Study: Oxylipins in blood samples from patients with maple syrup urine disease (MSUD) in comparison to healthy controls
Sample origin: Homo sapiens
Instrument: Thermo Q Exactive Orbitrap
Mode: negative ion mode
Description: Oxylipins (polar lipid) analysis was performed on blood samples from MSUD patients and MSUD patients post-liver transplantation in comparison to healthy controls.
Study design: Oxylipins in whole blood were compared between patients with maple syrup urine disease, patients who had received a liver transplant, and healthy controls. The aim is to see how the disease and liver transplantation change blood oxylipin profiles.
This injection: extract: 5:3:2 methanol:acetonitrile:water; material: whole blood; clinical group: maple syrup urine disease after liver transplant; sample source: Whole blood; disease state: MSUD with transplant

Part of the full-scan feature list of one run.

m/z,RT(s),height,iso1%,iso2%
188.092,262,4.6e5,8,-
426.359,262,4.5e5,26,-
158.974,262,2.3e6,-,-
498.263,263,2.1e6,28,5
512.299,263,2.9e6,25,5
165.040,263,9.3e5,4,8
449.255,264,9.3e5,27,5
424.248,267,4.9e5,19,-
612.331,267,5.2e5,37,8
319.228,267,8.2e5,21,-
112.984,268,1.6e6,-,-
538.315,269,1.0e6,28,6
588.331,270,1.6e6,34,6
524.278,271,3.1e6,30,6
612.331,271,1.8e6,34,7
564.331,272,6.0e6,30,6
632.319,272,5.9e5,31,7
309.174,272,1.4e6,14,-
446.229,274,3.9e6,23,3
297.244,274,2.5e6,19,2
757.491,274,2.1e6,40,10
514.216,274,5.9e5,22,5
779.473,274,5.3e5,38,9
378.241,274,4.5e7,20,3
100.932,274,4.6e5,-,-
500.278,274,8.8e6,29,5
158.974,274,2.4e6,-,-
295.228,275,9.2e5,18,-
524.278,275,9.2e6,30,6
588.331,275,5.1e6,33,6
592.266,275,7.3e5,32,8
656.319,275,4.6e5,36,6
311.169,276,1.1e7,19,4
544.268,276,2.3e6,29,5
279.164,276,6.6e5,14,5
476.278,276,1.3e6,25,4
564.331,278,2.2e7,30,6
632.318,278,1.8e6,32,8
554.302,278,9.1e5,32,32
526.315,278,8.1e5,27,5
504.309,278,7.7e5,30,6
353.200,278,7.4e5,16,4
500.278,279,2.1e7,28,5
568.267,279,2.4e6,30,6
311.202,279,1.8e6,22,3
526.294,280,2.9e6,28,5
397.227,280,4.6e5,20,-
544.268,281,4.3e6,29,6
476.278,282,6.7e6,25,4
472.364,282,1.8e6,29,5
283.264,282,1.2e6,20,2
590.347,282,5.6e5,32,7
116.927,282,3.4e6,-,-
619.289,282,1.1e6,32,8
380.257,283,1.5e7,20,2
448.245,283,1.4e6,22,3
526.294,285,4.9e6,30,6
594.282,285,4.4e5,-,-
540.331,287,1.4e7,28,5
608.319,287,1.4e6,29,-
530.302,287,6.7e5,25,32
480.310,287,5.9e5,24,-
502.294,287,4.8e5,28,-
570.284,287,7.8e5,34,7
590.347,287,2.1e6,32,7
199.170,289,4.7e6,13,1
608.357,290,4.4e5,32,6
325.184,292,9.2e6,20,4
452.279,292,3.7e6,24,3
566.346,292,2.4e6,30,6
502.294,292,1.7e6,27,5
293.179,293,2.1e6,15,4
540.331,293,5.1e7,28,6
608.319,293,2.5e6,29,6
530.302,293,1.8e6,27,30
480.309,294,2.1e6,24,5
546.283,295,4.3e5,25,-
638.368,295,5.6e5,30,8
536.300,296,6.4e5,30,-
269.212,296,4.4e5,18,-
478.294,298,4.1e6,25,3
528.310,298,1.9e6,29,4
520.266,298,1.4e6,25,-
550.315,298,1.1e6,28,5
452.278,299,1.9e7,24,4
566.346,299,1.1e7,31,6
634.334,299,7.9e5,34,6
556.318,299,4.5e5,28,31
664.420,301,7.3e5,37,8
496.269,301,5.5e5,26,-
528.310,303,5.2e6,31,6
478.294,304,1.8e7,26,4
116.927,304,2.8e6,-,-
158.974,304,2.0e6,-,-
546.282,304,1.4e6,26,5
576.331,304,9.5e5,33,-
680.415,306,7.3e5,37,-
524.336,306,6.9e5,28,-
681.297,307,9.3e6,38,9
578.347,307,1.2e6,30,6
592.326,307,7.8e5,31,-
671.268,307,5.3e5,37,31
522.284,307,1.9e6,27,5
337.206,307,5.1e5,19,-
526.352,308,1.8e6,28,5
339.200,310,5.5e6,20,4
554.347,310,9.9e5,29,7
534.320,310,5.8e5,29,5
618.342,311,4.5e5,34,-
592.363,311,4.9e5,32,-
436.284,312,8.9e6,23,3
694.431,312,2.1e6,37,8
307.195,312,4.4e5,16,-
504.271,312,6.7e5,26,-
552.368,313,1.4e6,29,5
620.357,313,6.1e5,33,-
438.300,314,7.8e5,23,4
301.217,315,3.4e6,21,2
462.300,317,3.9e6,25,3
409.236,317,6.5e5,23,-
562.352,318,9.5e5,35,7
606.378,318,8.8e5,36,7
277.217,318,3.4e6,19,2
568.362,319,4.9e6,30,6
636.350,319,4.5e5,31,5
158.974,320,1.8e6,-,-
271.228,323,1.5e6,17,-
227.201,325,4.6e6,15,1
480.310,325,1.7e6,26,5
604.363,325,5.2e5,32,-
694.358,325,5.0e5,37,-
269.212,325,4.4e5,19,-
594.342,325,4.7e5,31,6
678.363,326,1.3e6,37,8
568.362,326,2.4e7,31,6
636.350,326,1.5e6,30,6
558.333,326,9.0e5,34,32
508.341,326,8.4e5,29,5
664.347,327,7.3e5,31,-
706.394,327,6.8e5,37,-
327.233,329,6.3e6,24,3
524.300,329,2.4e6,27,5
704.379,329,5.1e5,37,-
297.244,329,8.1e5,19,-
638.332,330,1.8e6,33,7
253.217,330,2.2e6,17,1
578.347,330,1.1e6,32,6
624.316,330,7.4e5,31,-
480.310,331,9.0e6,25,4
548.297,331,5.1e5,28,5
116.927,332,2.2e6,-,-
666.363,332,7.7e5,35,-
303.233,334,2.7e7,22,2
608.321,334,2.1e6,33,8
411.275,334,4.5e5,23,-
524.299,336,2.4e7,27,5
622.336,336,7.0e6,33,7
682.394,336,1.1e6,36,8
640.347,336,1.1e6,34,6
620.357,336,6.1e5,34,-
668.378,336,5.6e5,33,-
546.281,336,4.8e5,26,-
636.352,337,4.6e5,32,-
387.275,338,1.6e6,23,4
697.357,338,7.6e5,38,10
279.233,338,4.0e7,20,2
329.249,338,2.0e6,25,3
599.320,338,1.9e6,30,7
650.332,338,9.2e5,31,8
664.347,338,2.0e6,36,-
722.462,338,6.3e5,36,11
562.352,339,6.5e5,30,6
650.368,340,1.9e6,36,8
241.217,340,1.2e6,17,-
464.315,341,2.7e6,26,3
305.249,343,8.1e5,21,3
407.317,344,5.1e5,28,5
255.233,346,6.6e6,17,1
363.275,346,6.2e5,20,3
281.249,347,3.3e6,19,2
283.264,352,2.2e6,19,2
671.466,374,5.3e5,42,-
788.545,390,4.5e5,46,13
